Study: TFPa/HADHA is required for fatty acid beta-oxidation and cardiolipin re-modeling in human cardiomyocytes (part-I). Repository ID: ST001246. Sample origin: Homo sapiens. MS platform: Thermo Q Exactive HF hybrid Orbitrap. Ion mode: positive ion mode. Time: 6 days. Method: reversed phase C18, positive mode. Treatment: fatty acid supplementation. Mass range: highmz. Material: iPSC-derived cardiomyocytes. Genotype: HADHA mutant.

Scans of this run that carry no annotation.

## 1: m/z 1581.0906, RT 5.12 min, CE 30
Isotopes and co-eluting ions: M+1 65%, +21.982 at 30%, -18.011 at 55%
major	184.0733
moderate	86.0963 / 146.9815 / 304.1901 / 339.2886 / 625.5147 / 626.5232
minor	81.0699 / 125.0004 / 185.0773 / 282.2007 / 304.2315 / 601.5186 / 712.7052 / 1507.6447

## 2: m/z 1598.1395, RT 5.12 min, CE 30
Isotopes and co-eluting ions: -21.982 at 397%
major	184.0734
moderate	86.0962 / 146.9816 / 784.5793 / 785.5862 / 806.5653
minor	185.0759 / 304.1954 / 304.2367 / 623.5076 / 747.4920 / 807.5618

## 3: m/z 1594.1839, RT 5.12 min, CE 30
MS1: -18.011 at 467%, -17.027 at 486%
major	184.0733
moderate	86.0964
minor	124.9996 / 185.0773 / 304.2072 / 784.5845 / 785.5815 / 810.5967 / 811.5968

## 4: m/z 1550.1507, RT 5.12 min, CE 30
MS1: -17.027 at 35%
major	184.0733
moderate	86.0964 / 766.5750 / 784.5834
minor	124.9999 / 1550.1501

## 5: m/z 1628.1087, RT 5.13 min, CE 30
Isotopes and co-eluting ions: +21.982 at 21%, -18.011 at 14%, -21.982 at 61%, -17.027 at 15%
major	629.5504
moderate	81.0699 / 95.0854 / 184.0737 / 304.2118
minor	79.0543 / 83.0853 / 85.1012 / 86.0964 / 93.0695 / 107.0855 / 109.1011 / 146.9819 / 170.2637 / 285.0505 / 625.8267 / 629.4390 / 712.6000 / 712.7294 / 814.5558 / 1159.6538 / 1368.5955

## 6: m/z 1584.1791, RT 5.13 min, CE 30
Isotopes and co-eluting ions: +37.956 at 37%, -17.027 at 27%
major	184.0734
moderate	86.0966 / 792.5913
minor	124.9999 / 1584.1674

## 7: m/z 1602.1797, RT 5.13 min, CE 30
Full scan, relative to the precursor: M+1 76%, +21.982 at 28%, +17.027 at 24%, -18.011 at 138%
major	184.0734
moderate	86.0964
minor	124.9998 / 629.5499 / 792.5887 / 810.5990

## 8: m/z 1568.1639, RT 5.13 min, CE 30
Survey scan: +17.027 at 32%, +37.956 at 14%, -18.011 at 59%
major	184.0734
moderate	86.0965 / 784.5856
minor	124.9998 / 1568.1694

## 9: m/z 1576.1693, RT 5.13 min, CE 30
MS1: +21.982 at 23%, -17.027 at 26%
major	184.0734
moderate	86.0965
minor	124.9999 / 185.0768 / 784.5822 / 785.5878 / 792.5894 / 793.5966

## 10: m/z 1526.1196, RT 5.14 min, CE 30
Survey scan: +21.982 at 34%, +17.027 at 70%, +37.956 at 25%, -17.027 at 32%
major	184.0733
moderate	86.0965 / 784.5834
minor	125.0001 / 304.2165

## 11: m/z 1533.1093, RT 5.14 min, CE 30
major	184.0733
moderate	304.2250
minor	86.0962 / 185.0749 / 712.3615 / 784.5775 / 785.5784

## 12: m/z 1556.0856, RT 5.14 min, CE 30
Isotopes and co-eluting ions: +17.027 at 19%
major	184.0733 / 601.5187
moderate	81.0697 / 95.0853
minor	86.0965 / 146.9820 / 304.2172 / 629.5482 / 742.5334 / 814.5688

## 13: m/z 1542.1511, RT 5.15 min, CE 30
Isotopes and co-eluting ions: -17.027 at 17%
major	184.0733
moderate	86.0965 / 758.5688
minor	124.9996 / 304.2276 / 784.5809

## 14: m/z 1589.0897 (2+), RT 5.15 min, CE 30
major	184.0734 / 385.2735
moderate	86.0966 / 304.2204 / 386.2764 / 390.2766 / 814.5608 / 815.5698
minor	91.0542 / 93.6432 / 108.5842 / 117.0388 / 123.0428 / 141.5113 / 142.7242 / 146.9825 / 147.5835 / 265.8930 / 271.5892 / 329.9661 / 711.7071 / 1417.6517

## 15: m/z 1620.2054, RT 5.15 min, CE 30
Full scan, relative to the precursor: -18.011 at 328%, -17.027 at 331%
major	184.0734
moderate	86.0964 / 810.6009
minor	125.0004 / 146.9821 / 623.4992 / 806.5646 / 1620.2003

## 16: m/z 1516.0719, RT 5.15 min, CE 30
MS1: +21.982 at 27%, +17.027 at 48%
major	184.0735 / 385.2730 / 601.5206 / 602.5239
moderate	81.0698 / 304.2086 / 386.2776 / 390.2777
minor	79.0545 / 86.0963 / 95.0857 / 107.0847 / 109.1013 / 185.0761 / 196.8672 / 229.0661 / 357.5613 / 426.2920 / 503.7372

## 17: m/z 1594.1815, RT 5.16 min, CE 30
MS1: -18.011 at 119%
major	184.0734
moderate	86.0964
minor	124.9999 / 185.0769 / 784.5861 / 785.5876 / 810.6013 / 811.6053

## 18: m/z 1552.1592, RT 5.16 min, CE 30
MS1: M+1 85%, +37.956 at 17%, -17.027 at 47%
major	184.0733
moderate	86.0965 / 768.5895 / 810.6029
minor	124.9999 / 784.5859 / 1552.1672

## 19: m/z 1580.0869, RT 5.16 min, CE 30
major	184.0734
moderate	86.0964 / 185.0768
minor	125.0001 / 146.9822 / 304.2143 / 601.5192 / 625.5181 / 769.5926 / 806.5630 / 811.6042

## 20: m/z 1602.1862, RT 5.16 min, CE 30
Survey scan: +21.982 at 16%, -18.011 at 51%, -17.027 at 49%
major	184.0734
moderate	86.0964
minor	124.9997 / 185.0770 / 792.5941 / 793.5992 / 810.6030 / 811.5990

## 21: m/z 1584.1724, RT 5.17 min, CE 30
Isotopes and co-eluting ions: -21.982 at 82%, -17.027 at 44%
major	184.0734
moderate	86.0965 / 792.5909
minor	124.9996 / 304.2124 / 810.5963

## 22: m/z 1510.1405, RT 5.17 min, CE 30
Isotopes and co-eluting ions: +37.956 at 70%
major	184.0734
moderate	86.0964 / 768.5891
minor	124.9998 / 742.5760 / 1510.1592

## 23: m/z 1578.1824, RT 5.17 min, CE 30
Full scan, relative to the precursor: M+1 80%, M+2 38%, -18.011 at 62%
major	184.0733
moderate	86.0964 / 768.5890
minor	124.9998 / 810.6027 / 1578.1711

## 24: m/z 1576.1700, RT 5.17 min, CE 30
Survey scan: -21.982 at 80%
major	184.0734
moderate	86.0965
minor	125.0000 / 146.9815 / 784.5859 / 792.5894

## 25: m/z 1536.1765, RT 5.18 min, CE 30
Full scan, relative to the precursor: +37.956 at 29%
major	184.0734
moderate	86.0965 / 768.5898
minor	124.9999 / 1536.1586

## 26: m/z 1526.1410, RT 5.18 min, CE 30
major	184.0734
moderate	86.0964
minor	124.9999 / 742.5690 / 784.5832

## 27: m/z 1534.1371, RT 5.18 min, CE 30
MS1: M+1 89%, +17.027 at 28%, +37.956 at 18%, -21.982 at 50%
major	184.0734
moderate	86.0966 / 768.5896 / 792.5894
minor	124.9997 / 304.2008 / 742.5727

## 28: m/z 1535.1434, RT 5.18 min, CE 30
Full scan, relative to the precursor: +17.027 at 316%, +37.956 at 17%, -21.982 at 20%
major	184.0734
minor	86.0965 / 124.9995 / 185.0769 / 768.5842 / 769.5879 / 792.5887 / 793.5870

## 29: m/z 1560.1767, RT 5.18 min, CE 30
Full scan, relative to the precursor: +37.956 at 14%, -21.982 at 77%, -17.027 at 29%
major	184.0734
moderate	86.0964 / 768.5905 / 792.5901
minor	125.0001 / 1560.1674

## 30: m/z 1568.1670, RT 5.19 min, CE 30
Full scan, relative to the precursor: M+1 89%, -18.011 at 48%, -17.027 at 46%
major	184.0734
moderate	86.0965 / 784.5870
minor	124.9999 / 304.2147

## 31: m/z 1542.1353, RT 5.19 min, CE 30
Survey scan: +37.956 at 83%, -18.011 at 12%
major	184.0733
moderate	86.0967 / 304.2049
minor	124.9994 / 185.0772 / 710.3493 / 1285.7268

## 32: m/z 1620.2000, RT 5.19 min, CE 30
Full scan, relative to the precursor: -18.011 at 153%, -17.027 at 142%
major	184.0734
moderate	86.0964 / 810.6064
minor	125.0003

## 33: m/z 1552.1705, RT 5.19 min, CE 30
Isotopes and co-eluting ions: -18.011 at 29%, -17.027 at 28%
major	184.0734
moderate	86.0965
minor	124.9999 / 185.0768 / 768.5879 / 769.5955 / 785.5919

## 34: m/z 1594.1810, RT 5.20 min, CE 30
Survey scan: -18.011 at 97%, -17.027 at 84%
major	184.0733
moderate	86.0965 / 784.5864 / 810.6004
minor	125.0003 / 304.2165 / 1594.1632

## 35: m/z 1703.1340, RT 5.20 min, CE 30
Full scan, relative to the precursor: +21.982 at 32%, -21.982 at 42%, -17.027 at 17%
major	629.5500
moderate	95.0856
minor	71.0855 / 81.0697 / 85.1012 / 93.0699 / 107.0859 / 109.1009 / 184.0735 / 304.2055 / 341.3064 / 814.5609

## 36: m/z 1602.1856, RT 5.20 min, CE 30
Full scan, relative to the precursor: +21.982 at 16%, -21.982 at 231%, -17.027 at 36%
major	184.0734
moderate	86.0963
minor	124.9998 / 304.2270 / 792.5817 / 810.5974

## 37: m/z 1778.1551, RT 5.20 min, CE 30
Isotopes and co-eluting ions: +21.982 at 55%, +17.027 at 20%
major	341.3053 / 629.5493 / 630.5538
moderate	71.0857 / 79.0543 / 81.0698 / 83.0855 / 85.1013 / 93.0701 / 95.0857 / 97.1012 / 107.0855 / 109.1010 / 121.1012 / 304.2068 / 342.3086
minor	111.1168 / 123.1167 / 135.1171 / 205.1961 / 271.2429 / 713.3320

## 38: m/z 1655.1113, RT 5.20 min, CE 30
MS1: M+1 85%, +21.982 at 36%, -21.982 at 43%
major	184.0733 / 304.2010 / 625.5176
moderate	86.0966 / 95.0856 / 341.3052 / 713.1172 / 1591.6775
minor	75.9015 / 77.7056 / 81.0697 / 103.8428 / 113.6786 / 124.5072 / 147.1454 / 177.9240 / 230.5211 / 321.7608 / 433.9008 / 483.5683 / 814.3397

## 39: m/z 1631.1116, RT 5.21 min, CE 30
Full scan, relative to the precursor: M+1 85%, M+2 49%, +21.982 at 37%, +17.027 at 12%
major	184.0735 / 601.5195
moderate	304.1909
minor	80.0282 / 86.0969 / 118.9732 / 185.0784 / 190.6233 / 339.3400 / 464.3276 / 513.4941 / 553.2158 / 710.4127 / 742.5590 / 768.5604 / 814.8076 / 889.7155 / 1112.4553 / 1581.8884

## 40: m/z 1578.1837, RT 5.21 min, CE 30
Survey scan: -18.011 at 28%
major	184.0734
moderate	86.0965 / 768.5876
minor	124.9999 / 794.6081 / 810.5999 / 1578.1897

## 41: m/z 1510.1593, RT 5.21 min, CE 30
major	184.0735
moderate	86.0964 / 768.5917 / 769.5953
minor	124.9998 / 185.0767 / 304.2010 / 742.5727 / 743.5779

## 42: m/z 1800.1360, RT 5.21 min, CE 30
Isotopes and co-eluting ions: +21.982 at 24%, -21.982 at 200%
major	283.0189
moderate	284.0229 / 651.5326 / 652.5381 / 911.5624 / 912.5660
minor	304.2295 / 341.3049 / 630.5422

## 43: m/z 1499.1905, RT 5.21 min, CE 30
major	184.0734
moderate	86.0965 / 768.5895
minor	125.0002 / 731.6053 / 1499.1852

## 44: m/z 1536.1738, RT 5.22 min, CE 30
major	184.0734
moderate	86.0964 / 768.5898
minor	125.0000 / 794.6077 / 1536.1722

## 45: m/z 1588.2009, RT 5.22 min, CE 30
major	184.0734
moderate	86.0965 / 794.6050
minor	124.9999 / 1588.1815

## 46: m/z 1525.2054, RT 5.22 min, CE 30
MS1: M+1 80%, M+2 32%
major	184.0733
moderate	86.0964 / 794.6060
minor	124.9999 / 731.6080 / 1525.1970

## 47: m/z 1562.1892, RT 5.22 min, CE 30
major	184.0734
moderate	86.0965
minor	125.0000 / 768.5892 / 794.6061

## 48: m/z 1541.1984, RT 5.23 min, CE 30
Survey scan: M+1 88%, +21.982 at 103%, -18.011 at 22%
major	184.0734
moderate	810.6006
minor	86.0964 / 124.9999 / 731.6065 / 1541.2000

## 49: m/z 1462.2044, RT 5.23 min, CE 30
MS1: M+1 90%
major	184.0734
moderate	86.0965 / 731.6055
minor	124.9999

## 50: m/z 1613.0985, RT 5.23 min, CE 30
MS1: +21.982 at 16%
major	361.2735 / 364.2610
moderate	79.0544 / 81.0699 / 91.0541 / 93.0699 / 95.0857 / 119.0857 / 184.0729 / 266.2843 / 583.5080
minor	83.0853 / 97.0649 / 105.0699 / 107.0855 / 109.1010 / 121.1011 / 129.0544 / 133.1010 / 203.1788 / 304.2022 / 724.5223

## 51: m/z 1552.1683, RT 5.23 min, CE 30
major	184.0734
moderate	86.0964
minor	125.0000 / 185.0771 / 768.5859

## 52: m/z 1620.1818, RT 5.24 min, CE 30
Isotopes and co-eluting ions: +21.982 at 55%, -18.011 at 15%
major	184.0734
moderate	86.0965 / 810.5991
minor	125.0001 / 304.2003 / 731.6057

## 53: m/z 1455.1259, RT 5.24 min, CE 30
major	184.0734
moderate	731.6064
minor	86.0965 / 124.9998

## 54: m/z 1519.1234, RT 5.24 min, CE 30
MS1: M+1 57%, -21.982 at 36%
major	184.0733
moderate	86.0966 / 794.6115 / 795.6093
minor	185.0771 / 304.2065

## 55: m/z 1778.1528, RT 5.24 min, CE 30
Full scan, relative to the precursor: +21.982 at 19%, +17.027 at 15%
major	341.3049 / 629.5503 / 630.5539
moderate	71.0857 / 81.0700 / 85.1012 / 93.0697 / 95.0854 / 109.1012 / 342.3108
minor	79.0543 / 97.1013 / 107.0855 / 121.1011 / 123.1166 / 304.2189 / 712.7894

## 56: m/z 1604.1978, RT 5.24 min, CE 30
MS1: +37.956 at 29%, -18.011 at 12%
major	184.0734
moderate	86.0964 / 794.6022
minor	124.9999 / 810.5996 / 1604.2094

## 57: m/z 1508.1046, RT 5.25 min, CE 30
major	184.0734
moderate	86.0965 / 784.5850
minor	125.0000

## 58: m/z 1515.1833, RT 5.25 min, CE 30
major	184.0733
moderate	86.0964
minor	124.9998 / 731.6057 / 784.5845

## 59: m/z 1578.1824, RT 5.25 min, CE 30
major	184.0733
moderate	86.0964 / 794.6047
minor	124.9999 / 784.5847 / 1578.1865

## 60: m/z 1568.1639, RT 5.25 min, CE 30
major	184.0734
moderate	86.0964 / 784.5836 / 785.5883
minor	124.9999 / 185.0769
